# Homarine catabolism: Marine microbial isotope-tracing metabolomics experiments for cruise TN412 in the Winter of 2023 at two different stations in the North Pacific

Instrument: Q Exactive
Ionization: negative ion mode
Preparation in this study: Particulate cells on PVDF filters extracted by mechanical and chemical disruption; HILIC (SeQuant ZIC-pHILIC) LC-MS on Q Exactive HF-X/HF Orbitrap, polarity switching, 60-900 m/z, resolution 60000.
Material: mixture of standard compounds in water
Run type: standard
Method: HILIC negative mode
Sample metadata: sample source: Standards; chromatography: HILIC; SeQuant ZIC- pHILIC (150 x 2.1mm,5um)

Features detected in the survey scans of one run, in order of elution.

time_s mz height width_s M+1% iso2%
108 158.055 7.8e4 17 - -
108 214.109 6.4e4 36 - -
108 264.100 6.1e4 8 - -
108 115.014 5.7e4 27 - -
108 192.089 4.9e4 9 - -
108 212.017 4.5e4 27 - -
109 343.027 1.4e5 6 - -
109 148.087 5.6e4 25 - -
109 101.035 5.0e4 9 - -
109 101.023 4.0e5 18 - -
109 303.034 3.0e5 9 - -
109 217.108 1.4e5 9 - -
109 61.036 1.1e5 21 - -
109 408.999 7.9e4 7 - -
109 174.086 6.8e4 13 - -
109 108.044 6.3e4 38 - -
109 148.070 6.1e4 30 - -
109 195.067 5.3e4 19 - -
109 273.098 5.3e4 8 - -
109 251.105 4.9e4 9 - -
110 63.999 6.7e4 64 - -
110 477.912 5.6e4 5 - -
110 100.003 4.8e4 13 - -
111 131.070 1.1e5 5 - -
111 239.140 5.7e4 17 - -
112 177.091 8.6e4 10 - -
112 119.043 7.4e4 54 - -
113 121.029 1.2e5 25 - -
113 223.097 5.1e4 7 - -
114 203.057 6.0e4 5 - -
115 129.091 8.5e4 20 - -
115 632.793 6.6e4 12 - -
115 179.093 5.7e4 20 - -
115 231.100 5.6e4 15 - -
116 61.001 3.9e5 46 - -
116 559.815 7.4e4 11 - -
116 244.119 6.7e4 12 - -
118 83.013 1.9e5 7 - -
118 211.912 6.7e4 5 - -
118 665.780 6.2e4 12 - -
118 64.005 5.8e4 11 - -
119 61.017 5.0e5 7 - -
119 137.054 9.2e4 26 - -
119 89.023 7.1e4 36 - -
119 141.066 7.1e4 47 - -
119 129.055 6.1e4 9 - -
119 126.030 5.6e4 28 - -
119 212.236 5.1e4 4 - -
119 102.027 4.9e4 5 - -
119 146.024 4.8e4 7 - -
119 123.038 4.7e4 13 - -
119 253.121 4.6e4 12 - -
119 212.132 4.5e4 11 - -
119 112.985 3.9e5 5 - -
119 147.011 6.4e4 13 - -
119 108.044 5.7e4 17 - -
119 199.170 4.6e4 11 - -
120 215.092 3.4e5 8 - -
120 217.072 2.9e5 6 - -
120 201.113 1.5e5 7 - -
120 68.995 1.4e5 5 - -
120 213.113 9.9e4 14 - -
120 116.034 6.5e4 47 - -
121 99.008 4.4e5 13 - -
121 114.935 8.5e4 26 - -
121 579.811 5.3e4 19 - -
122 112.051 9.3e4 39 - -
122 83.043 8.5e4 74 - -
122 160.087 5.1e4 11 - -
122 170.072 5.0e4 19 - -
123 96.032 5.3e4 13 - -
124 120.043 5.1e4 14 - -
124 85.003 4.8e4 5 - -
125 269.116 6.4e4 11 - -
125 129.045 6.2e4 44 - -
125 240.089 6.2e4 6 - -
125 266.116 5.2e4 9 - -
126 146.046 1.0e5 7 - -
126 217.084 6.0e4 16 - -
127 127.058 4.7e5 7 - -
127 189.078 4.4e5 109 - -
127 198.078 3.8e5 70 - -
127 119.060 3.5e5 145 - -
127 134.071 3.5e5 39 - -
127 107.037 2.9e5 64 - -
127 174.078 2.7e5 50 - -
127 188.094 2.0e5 22 - -
127 231.087 1.9e5 7 - -
127 152.046 1.6e5 47 - -
127 127.050 1.5e5 15 - -
127 138.030 1.4e5 5 - -
127 187.073 1.2e5 20 - -
127 151.070 1.1e5 11 - -
127 193.073 1.1e5 15 - -
127 176.057 1.1e5 20 - -
127 164.057 8.6e4 5 - -
127 178.073 8.5e4 16 - -
127 152.082 8.4e4 9 - -
127 251.105 8.2e4 23 - -
127 64.018 8.0e4 23 - -
127 110.037 6.3e4 8 - -
127 97.003 6.3e4 11 - -
127 203.057 5.3e4 5 - -
127 83.032 5.2e4 14 - -
127 162.030 5.2e4 17 - -
127 102.027 5.0e4 6 - -
127 168.077 4.9e4 17 - -
127 123.942 4.9e4 7 - -
128 80.916 1.5e5 5 - -
128 78.918 1.2e5 8 - -
128 149.027 1.2e5 8 - -
128 138.019 8.5e4 22 - -
128 61.004 8.2e4 8 - -
128 154.061 7.6e4 89 - -
128 176.046 7.5e4 16 - -
128 149.071 7.5e4 56 - -
128 177.041 6.8e4 4 - -
128 148.087 6.3e4 13 - -
128 293.176 5.8e4 26 - -
128 149.035 5.5e4 7 - -
128 197.058 4.6e4 6 - -
128 99.925 4.5e4 23 - -
129 287.077 2.1e5 8 - -
129 153.019 1.2e5 5 - -
129 73.016 1.0e5 14 - -
129 103.039 7.6e4 9 - -
129 66.017 7.6e4 21 - -
129 61.998 1.2e5 53 - -
129 154.087 9.5e4 21 - -
130 180.077 9.3e4 15 - -
131 191.071 2.3e5 5 - -
132 171.011 1.3e5 5 - -
132 92.021 1.1e5 5 - -
132 134.894 6.5e4 38 - -
132 165.041 6.3e4 20 - -
132 184.007 6.2e4 5 - -
132 207.088 5.7e4 7 - -
132 147.075 4.8e4 8 - -
133 74.990 2.7e5 5 - -
133 115.075 2.4e5 14 - -
133 187.098 8.1e4 58 - -
133 170.072 5.1e4 7 - -
134 123.044 8.6e4 5 - -
134 377.983 4.8e4 6 - -
135 201.077 5.0e5 5 - -
135 61.017 3.3e5 10 - -
135 193.087 8.8e4 4 - -
135 121.029 8.6e4 5 - -
135 235.121 8.4e4 65 - -
135 252.100 6.1e4 11 - -
135 101.035 4.5e4 7 - -
136 271.083 2.1e5 4 - -
136 229.072 1.6e5 4 - -
136 122.071 1.5e5 136 - -
137 83.013 3.0e5 5 - -
137 71.013 2.8e5 5 - -
137 269.067 2.4e5 5 - -
137 115.039 1.8e5 5 - -
137 89.023 6.9e4 14 - -
137 151.039 6.6e4 14 - -
137 123.946 4.8e4 15 - -
138 134.046 4.7e5 4 - -
138 61.027 7.9e4 28 - -
138 135.970 6.9e4 11 - -
138 95.979 6.5e4 44 - -
138 99.925 5.9e4 13 - -
139 102.055 1.1e5 17 - -
139 226.974 4.5e4 26 - -
139 187.061 3.1e5 9 - -
139 126.030 4.9e4 16 - -
140 283.638 4.9e4 30 - -
141 74.993 1.0e5 31 - -
143 170.047 4.6e4 7 - -
143 215.010 4.4e4 6 - -
144 559.815 6.7e4 6 - -
145 239.140 4.4e4 16 - -
146 90.970 8.5e4 27 - -
146 96.959 7.5e4 13 - -
146 61.004 6.3e4 12 - -
146 212.018 4.9e4 53 - -
146 282.111 4.5e4 5 - -
146 148.112 4.4e4 7 - -
148 123.030 6.3e4 8 - -
148 152.082 5.6e4 18 - -
148 135.038 5.6e4 20 - -
149 138.030 1.3e5 18 - -
150 266.116 5.7e4 6 - -
150 218.068 5.0e4 14 - -
150 170.996 4.5e4 27 - -
150 151.070 8.1e4 18 - -
150 101.980 4.7e4 5 - -
151 64.018 8.4e4 20 - -
151 185.046 6.9e4 22 - -
151 82.048 6.9e4 33 - -
151 190.081 5.5e4 13 - -
151 231.100 5.1e4 16 - -
151 192.089 5.1e4 12 - -
152 150.030 2.4e5 49 - -
152 160.087 4.7e4 13 - -
153 76.003 1.2e5 47 - -
